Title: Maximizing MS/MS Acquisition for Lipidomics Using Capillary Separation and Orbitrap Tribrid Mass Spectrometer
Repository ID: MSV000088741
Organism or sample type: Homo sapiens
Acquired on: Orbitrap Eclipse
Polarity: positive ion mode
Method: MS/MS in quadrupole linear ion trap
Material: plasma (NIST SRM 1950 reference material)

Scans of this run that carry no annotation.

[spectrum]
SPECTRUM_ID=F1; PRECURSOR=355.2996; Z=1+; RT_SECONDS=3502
# mass	relative abundance
57.051	0.05
73.036	0.70
91.044	0.65
269.010	0.17
285.011	1.00

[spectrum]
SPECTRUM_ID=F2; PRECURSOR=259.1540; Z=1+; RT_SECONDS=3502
# mass	relative abundance
54.943	0.32
56.977	0.70
57.911	0.17
68.899	0.22
83.010	0.19
85.020	0.19
94.952	0.33
98.947	0.38
100.906	0.76
101.921	0.26
105.049	0.28
106.959	0.31
109.062	0.19
111.017	0.77
115.154	0.24
119.118	0.26
129.063	0.74
133.057	0.44
145.906	0.37
147.089	0.27
149.035	0.24
150.937	0.18
156.864	0.27
158.821	0.34
159.164	0.55
160.994	0.51
163.055	0.25
166.995	0.45
175.032	1.00
185.027	0.37
213.072	0.73
214.802	0.54
215.153	0.19
217.115	0.79
231.035	0.26
240.983	0.19

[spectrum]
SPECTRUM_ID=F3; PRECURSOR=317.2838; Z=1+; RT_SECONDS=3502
# mass	relative abundance
57.009	0.46
59.977	0.44
69.068	0.34
71.013	1.00
86.022	0.38
104.924	0.35
108.936	0.40
117.087	0.34
123.078	0.54
129.156	0.35
133.099	0.47
135.142	0.71
138.149	0.30
142.120	0.55
143.073	0.89
158.880	0.50
177.204	0.49
178.827	0.34
188.230	0.48
193.994	0.31
198.001	0.36
215.100	0.47
215.839	0.30
223.116	0.62
228.808	0.44
231.234	0.45
257.268	0.40
263.164	0.68
264.059	0.44
275.145	0.75
280.987	0.34
281.916	0.91
282.269	0.33
297.331	0.34
298.806	0.55
299.201	0.40

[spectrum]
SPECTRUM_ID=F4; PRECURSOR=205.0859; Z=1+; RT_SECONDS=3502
# mass	relative abundance
55.033	0.20
57.009	0.44
58.913	0.30
66.950	0.10
69.029	0.42
73.062	0.51
81.102	0.63
82.901	0.18
91.074	0.16
92.967	0.23
96.970	0.26
99.087	0.11
104.929	0.50
107.002	0.27
119.020	0.48
120.940	0.36
121.860	0.15
125.083	0.10
129.025	0.12
132.943	0.33
134.171	0.09
137.043	0.64
143.144	0.10
147.035	0.50
148.901	0.29
150.897	0.29
159.067	0.08
161.053	1.00
162.876	0.11
165.107	0.67
171.137	0.09
176.980	0.09
178.946	0.26
189.056	0.71
192.248	0.10
196.888	0.19

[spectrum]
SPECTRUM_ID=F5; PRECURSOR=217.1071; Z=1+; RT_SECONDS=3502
# mass	relative abundance
77.018	0.15
95.109	1.00
105.078	0.17
140.991	0.34

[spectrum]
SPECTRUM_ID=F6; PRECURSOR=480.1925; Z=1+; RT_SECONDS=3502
# mass	relative abundance
72.891	0.25
90.898	0.25
149.100	0.40
150.953	0.30
151.944	0.27
167.016	0.40
168.179	0.31
169.012	0.43
188.121	0.24
204.180	0.27
223.059	0.86
224.919	1.00
226.899	0.62
227.272	0.79
228.205	0.36
229.029	0.39
239.240	0.74
240.132	0.34
241.231	0.79
297.295	0.54
298.288	0.45
298.829	0.24
300.223	0.30
300.809	0.56
301.128	0.65
301.752	0.45
303.063	0.78
325.074	0.24
355.052	0.55
371.113	0.46
371.979	0.37
372.827	0.44
373.252	0.64
412.413	0.25
451.982	0.28
462.228	0.41

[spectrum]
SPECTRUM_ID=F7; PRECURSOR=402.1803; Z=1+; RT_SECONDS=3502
# mass	relative abundance
54.947	0.05
72.980	0.09
90.981	0.08
99.047	1.00
99.993	0.31
129.048	0.09
148.965	0.06
149.936	0.09
156.958	0.06
166.978	0.14
167.868	0.09
170.996	0.24
185.052	0.09
221.074	0.20
222.073	0.23
225.018	0.40
225.965	0.46
226.980	0.10
228.086	0.05
238.994	0.29
240.092	0.39
295.152	0.05
296.121	0.45
298.923	0.10
300.033	0.21
314.078	0.16

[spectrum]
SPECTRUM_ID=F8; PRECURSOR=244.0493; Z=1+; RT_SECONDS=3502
# mass	relative abundance
54.910	1.00
58.011	0.07
72.981	0.27
80.996	0.04
84.977	0.24
102.995	0.08
112.026	0.31
115.953	0.04
116.915	0.07
129.913	0.14
132.007	0.16
141.136	0.07
141.925	0.04
157.819	0.10
158.151	0.05
159.945	0.80
161.956	0.08
169.946	0.04
184.114	0.07
187.938	0.11
197.977	0.04
214.130	0.05
215.975	0.26
226.065	0.17
231.935	0.06
233.814	0.07

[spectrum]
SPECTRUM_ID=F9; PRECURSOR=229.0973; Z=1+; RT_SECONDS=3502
# mass	relative abundance
54.989	0.16
69.077	0.24
73.108	0.06
88.027	0.12
95.094	0.06
97.030	0.05
100.126	1.00
105.067	0.05
108.043	0.22
111.034	0.06
114.046	0.19
115.009	0.14
151.036	0.08

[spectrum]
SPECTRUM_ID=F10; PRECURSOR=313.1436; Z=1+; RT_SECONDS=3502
# mass	relative abundance
54.960	0.41
55.967	0.06
56.977	0.34
68.987	0.21
70.949	0.36
73.003	0.11
81.971	0.09
83.080	0.07
85.119	0.08
86.088	0.07
91.094	0.95
92.007	0.51
92.980	0.22
95.072	0.12
97.117	0.36
105.116	0.06
111.122	0.21
129.172	0.05
139.170	1.00
149.062	0.62
149.988	0.30
150.928	0.21
157.034	0.11
159.080	0.12
167.067	0.08
185.092	0.34
199.215	0.07
201.011	0.07
202.762	0.10
203.138	0.92
224.995	0.14
226.104	0.28
226.983	0.29
253.112	0.05
259.132	0.06
296.947	0.06

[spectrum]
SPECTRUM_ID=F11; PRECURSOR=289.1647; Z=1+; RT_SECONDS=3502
# mass	relative abundance
44.902	0.15
54.963	0.26
57.028	0.17
62.890	0.11
72.943	0.09
80.937	0.12
82.974	0.09
84.980	0.11
95.096	0.09
97.133	0.14
99.082	1.00
109.049	0.20
120.927	0.28
130.975	0.14
135.093	0.24
143.069	0.10
147.000	0.14
148.967	0.16
151.000	0.10
153.082	0.08
154.198	0.07
155.040	0.11
157.001	0.13
165.174	0.12
176.894	0.13
178.994	0.11
183.026	0.09
191.001	0.14
203.026	0.08
214.784	0.12
219.038	0.20
229.097	0.28
234.906	0.09
270.865	0.16
271.302	0.32
271.766	0.08

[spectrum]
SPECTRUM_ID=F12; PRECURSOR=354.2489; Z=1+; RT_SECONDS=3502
# mass	relative abundance
58.953	0.73
81.050	0.10
85.001	0.10
87.050	1.00
87.953	0.13
93.953	0.05
99.062	0.42
100.054	0.08
101.049	0.21
102.959	0.40
109.077	0.04
111.962	0.06
121.947	0.06
139.168	0.07
147.056	0.07
153.198	0.06
169.083	0.06
175.004	0.05
186.805	0.09
195.900	0.04
224.785	0.09
226.125	0.08
231.255	0.12
245.216	0.06
269.190	0.06
276.088	0.07
280.946	0.05
294.171	0.05
295.958	0.06
309.002	0.06
310.828	0.05
313.700	0.08
319.276	0.08
323.269	0.05
326.371	0.11
336.114	0.17

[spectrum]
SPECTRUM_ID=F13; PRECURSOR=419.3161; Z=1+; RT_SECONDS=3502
# mass	relative abundance
56.928	0.12
71.044	0.29
72.021	0.07
85.110	0.33
121.059	0.07
123.109	0.08
129.051	0.06
132.149	0.08
147.024	0.06
148.844	0.46
149.157	0.04
149.954	0.12
150.888	0.33
168.875	0.05
171.179	1.00
172.040	0.93
215.242	0.07
232.134	0.07
240.879	0.11
242.897	0.12
263.161	0.06
289.216	0.05
320.928	0.04
321.355	0.11
331.268	0.06
345.947	0.09
356.848	0.06
368.144	0.05
375.422	0.12
391.027	0.05
393.334	0.04

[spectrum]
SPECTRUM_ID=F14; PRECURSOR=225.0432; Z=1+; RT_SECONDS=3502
# mass	relative abundance
54.980	1.00
73.005	0.17
83.078	0.47
209.070	0.05

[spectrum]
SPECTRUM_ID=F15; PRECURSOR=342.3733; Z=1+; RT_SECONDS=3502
# mass	relative abundance
54.976	0.23
56.922	1.00
58.970	0.08
71.009	0.24
73.043	0.23
73.949	0.27
83.008	0.15
85.041	0.26
86.007	0.08
90.991	0.62
92.076	0.30
96.876	0.28
98.992	0.86
99.999	0.10
104.916	0.09
105.984	0.08
108.048	0.10
109.110	0.14
121.907	0.11
141.999	0.10
143.813	0.11
144.856	0.07
149.058	0.08
151.195	0.10
162.996	0.10
163.957	0.09
172.081	0.08
181.026	0.15
198.999	0.10
201.145	0.09
224.056	0.09
234.878	0.20
270.330	0.11
299.840	0.09
324.157	0.09
325.948	0.19

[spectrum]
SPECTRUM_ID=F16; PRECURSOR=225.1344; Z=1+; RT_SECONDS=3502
# mass	relative abundance
54.929	1.00
57.040	0.05
68.975	0.05
78.971	0.12
81.074	0.36
94.982	0.06
99.068	0.04
104.984	0.74
109.129	0.04
146.939	0.14
197.074	0.05
209.053	0.04

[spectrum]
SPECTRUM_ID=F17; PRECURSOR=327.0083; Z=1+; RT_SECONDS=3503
# mass	relative abundance
72.922	0.05
91.034	0.07
99.032	0.23
153.080	0.06
220.976	0.67
225.046	0.41
228.122	0.05
233.110	0.05
234.088	0.05
239.034	1.00
310.262	0.04

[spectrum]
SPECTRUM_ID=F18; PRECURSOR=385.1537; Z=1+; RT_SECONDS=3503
# mass	relative abundance
56.940	0.14
71.023	0.22
73.047	0.09
88.933	0.04
91.062	0.08
101.062	0.18
111.051	0.55
129.035	1.00
132.995	0.04
146.981	0.51
167.174	0.04
222.087	0.09
223.129	0.05
226.055	0.10
227.033	0.11
228.078	0.15
240.084	0.06
240.970	0.07
247.114	0.07
268.809	0.05
284.978	0.20
299.154	0.04
300.149	0.05
302.026	0.04
335.055	0.04
355.001	0.28
355.319	0.12

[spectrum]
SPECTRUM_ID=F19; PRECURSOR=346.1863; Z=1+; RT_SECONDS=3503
# mass	relative abundance
55.059	0.22
68.899	0.43
82.932	0.22
87.007	0.38
99.034	1.00
113.055	0.16
114.009	0.16
122.947	0.18
124.931	0.15
127.001	0.16
132.961	0.20
146.059	0.15
149.086	0.19
169.043	0.26
178.162	0.31
179.970	0.16
181.233	0.19
185.138	0.54
203.885	0.16
204.879	0.26
213.032	0.26
221.792	0.44
222.991	0.70
227.263	0.15
232.153	0.32
236.886	0.22
240.882	0.16
242.111	0.23
269.229	0.29
284.232	0.15
286.277	0.15
299.980	0.55
317.929	0.28
328.015	0.36
328.840	0.21
329.650	0.28

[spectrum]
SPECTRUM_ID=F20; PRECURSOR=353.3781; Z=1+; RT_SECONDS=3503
# mass	relative abundance
54.988	0.22
56.991	1.00
71.100	0.54
83.041	0.34
85.103	0.29
95.032	0.10
96.989	0.09
98.953	0.66
100.100	0.43
108.948	0.06
120.946	0.14
134.955	0.07
135.935	0.11
147.053	0.10
154.865	0.11
166.872	0.06
171.207	0.12
179.214	0.07
193.975	0.12
203.166	0.07
207.084	0.06
208.913	0.15
219.157	0.09
229.865	0.07
240.182	0.07
240.946	0.08
274.878	0.07
279.316	0.06
283.014	0.11
287.086	0.10
288.836	0.08
291.925	0.07
299.232	0.13
306.098	0.06
317.375	0.13
322.890	0.06

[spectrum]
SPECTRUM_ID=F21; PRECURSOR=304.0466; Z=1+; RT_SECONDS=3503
# mass	relative abundance
69.082	0.48
70.960	0.04
99.003	0.12
111.059	1.00
112.978	0.17
162.943	0.05
171.009	0.04
183.205	0.06
244.916	0.04
258.063	0.09

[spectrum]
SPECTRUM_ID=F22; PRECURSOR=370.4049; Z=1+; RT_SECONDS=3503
# mass	relative abundance
57.031	0.10
70.924	0.06
72.965	0.14
73.956	0.04
91.090	0.06
111.124	0.07
149.030	0.59
150.015	0.66
166.978	0.65
168.023	0.35
224.975	0.09
225.961	0.08
280.947	0.10
281.742	0.06
282.168	0.08
283.896	0.07
298.115	0.06
299.011	0.18
300.068	1.00
326.928	0.11
328.062	0.27

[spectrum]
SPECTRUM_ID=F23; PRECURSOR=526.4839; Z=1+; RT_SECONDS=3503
# mass	relative abundance
72.084	0.05
83.093	0.11
86.066	0.08
100.129	1.00
114.868	0.05
167.115	0.05
206.240	0.05
210.107	0.17
210.897	0.08
241.191	0.05
269.072	0.06
327.233	0.07
334.679	0.12
347.895	0.21
360.659	0.08
361.261	0.07
365.046	0.06
397.742	0.06
425.148	0.08
427.350	0.05
431.267	0.05
442.750	0.05
476.966	0.07
480.271	0.06
506.809	0.09
508.854	0.09
516.505	0.10
516.936	0.08

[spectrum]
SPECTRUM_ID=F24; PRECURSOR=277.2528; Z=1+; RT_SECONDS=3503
# mass	relative abundance
56.962	0.27
69.023	0.05
71.004	0.06
99.049	0.08
123.145	0.08
133.016	0.09
137.017	0.06
156.956	0.40
159.107	0.25
160.972	0.07
163.168	0.04
165.088	0.04
171.102	0.10
173.075	0.09
177.008	0.06
178.858	0.06
179.201	0.05
183.071	0.09
192.910	0.05
217.227	0.08
221.024	0.25
235.154	1.00
259.159	0.12

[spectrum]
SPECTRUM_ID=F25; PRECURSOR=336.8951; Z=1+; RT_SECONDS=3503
# mass	relative abundance
56.919	0.17
58.993	0.28
87.013	1.00
106.040	0.10
123.047	0.24
128.014	0.10
132.940	0.12
134.964	0.09
144.962	0.09
149.061	0.20
168.970	0.11
172.830	0.11
177.194	0.15
178.995	0.15
189.033	0.12
196.168	0.14
197.812	0.14
199.120	0.13
205.027	0.10
210.087	0.12
211.197	0.13
213.081	0.13
225.065	0.27
232.854	0.12
235.161	0.09
247.057	0.21
248.896	0.10
263.264	0.16
269.869	0.21
270.847	0.12
273.163	0.13
276.962	0.12
290.914	0.11
301.110	0.16
308.810	0.35
318.919	0.33

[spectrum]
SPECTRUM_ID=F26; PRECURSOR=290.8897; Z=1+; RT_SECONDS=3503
# mass	relative abundance
55.071	0.37
56.900	1.00
58.998	0.71
67.026	0.17
80.962	0.23
85.088	0.49
95.025	0.29
99.109	0.28
100.984	0.81
105.003	0.16
120.970	0.56
125.083	0.31
135.127	0.25
170.055	0.17
179.069	0.35
182.123	0.17
189.212	0.15
193.153	0.26
198.925	0.20
200.977	0.75
211.213	0.34
217.086	0.17
218.770	0.82
220.040	0.30
220.782	0.32
223.993	0.22
226.807	0.27
228.994	0.21
231.236	0.37
245.079	0.32
246.928	0.26
249.279	0.15
263.104	0.29
271.235	0.22
273.343	0.45
274.156	0.15

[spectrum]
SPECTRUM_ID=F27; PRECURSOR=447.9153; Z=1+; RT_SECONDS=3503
# mass	relative abundance
72.980	0.29
74.073	0.06
91.006	0.27
91.880	0.07
92.972	0.07
98.982	1.00
129.134	0.06
149.005	0.24
149.955	0.11
169.023	0.08
208.957	0.41
209.935	0.07
211.057	0.11
224.037	0.11
225.020	0.09
225.992	0.07
228.142	0.06
280.166	0.08
320.996	0.33
325.990	0.09
335.695	0.06
341.992	0.19
343.218	0.08
344.005	0.11
345.681	0.06
359.196	0.13
359.847	0.25
360.153	0.06
361.015	0.19
361.932	0.77
362.366	0.12
387.966	0.06
413.020	0.10
430.205	0.07
430.807	0.18
432.261	0.13

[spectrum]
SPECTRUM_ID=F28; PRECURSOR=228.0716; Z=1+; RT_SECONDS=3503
# mass	relative abundance
55.924	1.00
57.048	0.47
60.027	0.46
68.975	0.07
69.914	0.04
71.045	0.14
73.044	0.79
73.983	0.10
78.980	0.10
81.019	0.09
84.096	0.79
84.890	0.09
88.086	0.58
93.059	0.10
95.066	0.09
102.027	0.04
104.003	0.08
108.010	0.11
109.098	0.16
112.099	0.07
133.057	0.05
136.034	0.06
139.104	0.09
140.082	0.09
145.951	0.12
146.938	0.10
150.050	0.06
151.075	0.13
153.918	0.10
168.043	0.05
169.031	0.07
181.819	0.05
182.161	0.14
186.042	0.13
199.929	0.30
210.027	0.16

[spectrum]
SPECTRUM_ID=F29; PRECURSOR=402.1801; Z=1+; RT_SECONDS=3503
# mass	relative abundance
56.982	0.88
70.969	0.70
72.034	0.16
90.981	0.19
98.957	0.36
100.856	0.13
129.026	0.17
130.875	0.17
148.959	0.83
150.049	0.14
166.814	0.17
168.991	0.15
169.891	0.18
220.973	0.17
222.124	0.23
222.974	0.15
224.100	0.32
224.930	0.18
226.023	0.18
227.042	1.00
228.085	0.25
228.804	0.18
229.945	0.13
239.194	0.43
240.053	0.14
241.195	0.44
269.052	0.18
282.778	0.15
285.140	0.19
297.099	0.32
297.701	0.14
298.081	0.50
300.058	0.28
300.933	0.29
301.908	0.39
345.674	0.12

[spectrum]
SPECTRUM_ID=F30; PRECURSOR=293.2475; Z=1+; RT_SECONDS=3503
# mass	relative abundance
56.976	0.09
58.952	0.14
71.016	0.06
85.066	0.06
97.071	0.04
100.997	1.00
109.029	0.07
121.113	0.06
123.030	0.08
135.121	0.06
143.125	0.06
148.962	0.10
222.014	0.05
233.105	0.05
275.025	0.08

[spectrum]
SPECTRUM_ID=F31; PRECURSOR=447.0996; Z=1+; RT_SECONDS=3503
# mass	relative abundance
56.962	0.18
72.998	0.26
85.081	0.22
86.058	0.04
91.055	0.24
93.105	0.05
99.109	0.24
149.032	1.00
151.058	0.08
166.870	0.27
224.948	0.07
227.137	0.06
342.914	0.25
344.924	0.12
359.009	0.21
360.092	0.13
361.059	0.78
431.247	0.04

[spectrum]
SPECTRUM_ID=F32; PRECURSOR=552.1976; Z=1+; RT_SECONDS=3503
# mass	relative abundance
73.000	0.08
91.035	0.08
148.951	0.27
150.999	0.08
166.957	0.32
168.981	0.12
221.165	0.70
221.848	0.06
222.170	0.18
223.075	0.55
224.929	0.50
226.025	0.20
227.096	0.49
229.010	0.05
238.217	0.07
239.078	1.00
240.116	0.36
241.043	0.61
282.038	0.08
294.979	0.22
295.325	0.06
296.132	0.18
297.112	0.40
298.956	0.20
299.330	0.12
300.093	0.04
301.051	0.35
313.048	0.06
314.203	0.04
315.058	0.06
354.978	0.16
356.091	0.06
356.864	0.05
369.102	0.15
370.175	0.12
371.168	0.41

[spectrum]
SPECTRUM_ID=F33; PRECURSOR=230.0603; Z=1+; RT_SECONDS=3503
# mass	relative abundance
54.979	0.29
57.029	0.22
69.011	0.81
69.986	0.48
71.929	0.21
80.996	0.22
84.072	0.40
88.047	0.20
88.879	0.42
96.971	0.29
98.043	0.24
100.039	0.87
101.099	0.97
106.995	0.59
108.048	0.51
109.026	0.51
113.076	0.20
114.083	0.48
115.077	0.47
116.083	0.51
129.976	0.26
141.146	0.30
142.003	0.39
148.069	0.50
149.062	0.25
152.053	0.53
156.955	0.30
173.881	0.34
184.029	1.00
185.080	0.22
195.134	0.53
202.003	0.96
212.132	0.94
212.869	0.20
219.759	0.56
228.170	0.26

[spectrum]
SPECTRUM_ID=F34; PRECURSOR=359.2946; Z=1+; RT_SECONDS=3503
# mass	relative abundance
54.959	0.07
72.983	0.09
91.076	0.10
99.028	1.00
100.019	0.39
226.196	0.08
270.080	0.20
341.145	0.05

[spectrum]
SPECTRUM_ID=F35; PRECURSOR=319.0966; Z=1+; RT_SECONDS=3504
# mass	relative abundance
54.920	0.07
56.906	0.05
71.010	0.05
74.925	0.04
82.949	0.05
88.987	0.07
94.897	0.07
98.983	1.00
106.990	0.07
109.026	0.08
113.008	0.18
121.125	0.16
126.911	0.05
132.909	0.06
145.158	0.07
166.114	0.04
171.165	0.04
172.923	0.04
184.942	0.10
198.891	0.07
208.836	0.05
219.070	0.04
224.916	0.29
227.125	0.05
237.027	0.07
241.228	0.12
255.128	0.05
259.136	0.08
261.874	0.04
277.089	0.06
283.014	0.05
290.805	0.05
300.897	0.05
308.774	0.04

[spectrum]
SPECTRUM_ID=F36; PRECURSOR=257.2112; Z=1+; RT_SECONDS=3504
# mass	relative abundance
54.965	0.23
56.977	1.00
69.084	0.29
71.078	0.46
81.106	0.27
82.883	0.13
84.983	0.44
90.902	0.22
95.084	0.48
97.112	0.16
98.951	0.13
106.901	0.25
111.084	0.29
121.106	0.35
121.997	0.23
126.997	0.13
133.169	0.24
135.057	0.20
136.063	0.38
140.994	0.20
141.986	0.46
158.883	0.14
163.048	0.20
164.939	0.12
183.097	0.12
187.004	0.15
189.144	0.14
196.998	0.12
200.092	0.14
201.021	0.29
211.055	0.32
227.206	0.13
228.916	0.23
238.986	0.33
240.205	0.19
254.948	0.16

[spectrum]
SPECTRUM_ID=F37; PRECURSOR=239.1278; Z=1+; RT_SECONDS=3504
# mass	relative abundance
55.016	0.63
57.005	1.00
67.093	0.33
68.928	0.72
70.991	0.17
72.998	0.15
80.980	0.29
83.095	0.64
85.111	0.40
86.907	0.12
91.015	0.26
94.990	0.41
98.968	0.19
100.081	0.34
104.966	0.22
107.032	0.20
113.103	0.14
114.061	0.17
120.975	0.24
123.119	0.34
125.085	0.19
127.048	0.19
129.094	0.16
131.046	0.12
135.054	0.20
137.046	0.13
141.013	0.17
158.979	0.20
162.994	0.26
167.003	0.12
181.102	0.34
185.058	0.35
197.132	0.31
199.139	0.31
212.901	0.22
222.977	0.70

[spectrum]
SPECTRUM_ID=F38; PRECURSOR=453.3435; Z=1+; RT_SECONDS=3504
# mass	relative abundance
58.941	0.18
87.099	0.49
90.875	0.27
136.045	0.33
137.860	0.28
175.159	0.27
176.985	0.17
182.850	0.41
208.938	1.00
210.141	0.54
226.199	0.64
228.951	0.30
257.011	0.33
292.931	0.30
305.697	0.17
306.855	0.21
315.082	0.18
321.077	0.19
322.995	0.33
325.051	0.27
332.176	0.21
347.302	0.16
355.074	0.24
361.318	0.29
367.190	0.28
369.174	0.53
376.323	0.28
381.167	0.28
382.904	0.23
388.933	0.40
396.434	0.15
396.813	0.23
407.692	0.28
408.885	0.29
421.102	0.31
435.455	0.15

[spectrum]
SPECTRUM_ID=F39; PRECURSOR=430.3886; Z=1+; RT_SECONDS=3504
# mass	relative abundance
70.920	0.18
72.948	0.27
73.925	0.05
84.944	0.05
86.997	0.05
91.118	0.22
92.062	0.19
98.982	0.27
99.978	0.05
111.144	0.06
140.041	0.13
148.892	0.12
166.800	0.09
167.871	0.06
186.209	0.06
203.984	0.18
205.076	0.17
206.228	0.07
208.811	0.05
216.071	0.21
224.998	0.05
226.241	0.06
247.140	0.05
257.027	0.05
285.869	0.06
288.945	0.07
303.919	0.07
325.800	0.10
326.203	0.08
329.951	0.08
341.854	0.06
359.069	0.35
360.035	1.00
375.805	0.05
407.077	0.07
412.201	0.08

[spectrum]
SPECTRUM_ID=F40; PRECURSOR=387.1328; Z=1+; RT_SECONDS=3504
# mass	relative abundance
72.996	0.19
74.941	0.08
91.118	0.15
149.037	0.22
161.053	0.06
161.919	0.16
166.884	0.11
169.043	0.07
171.880	0.12
174.005	0.06
218.074	0.15
218.995	0.06
219.956	0.07
221.121	0.13
222.085	0.09
223.076	0.22
225.026	0.46
226.139	0.15
227.219	1.00
228.036	0.12
228.822	0.11
229.150	0.06
238.762	0.12
239.223	0.13
240.077	0.10
241.094	0.26
244.989	0.06
246.013	0.26
264.088	0.08
282.862	0.10
285.059	0.06
297.107	0.06
298.254	0.11
299.137	0.10
301.236	0.08
313.190	0.07
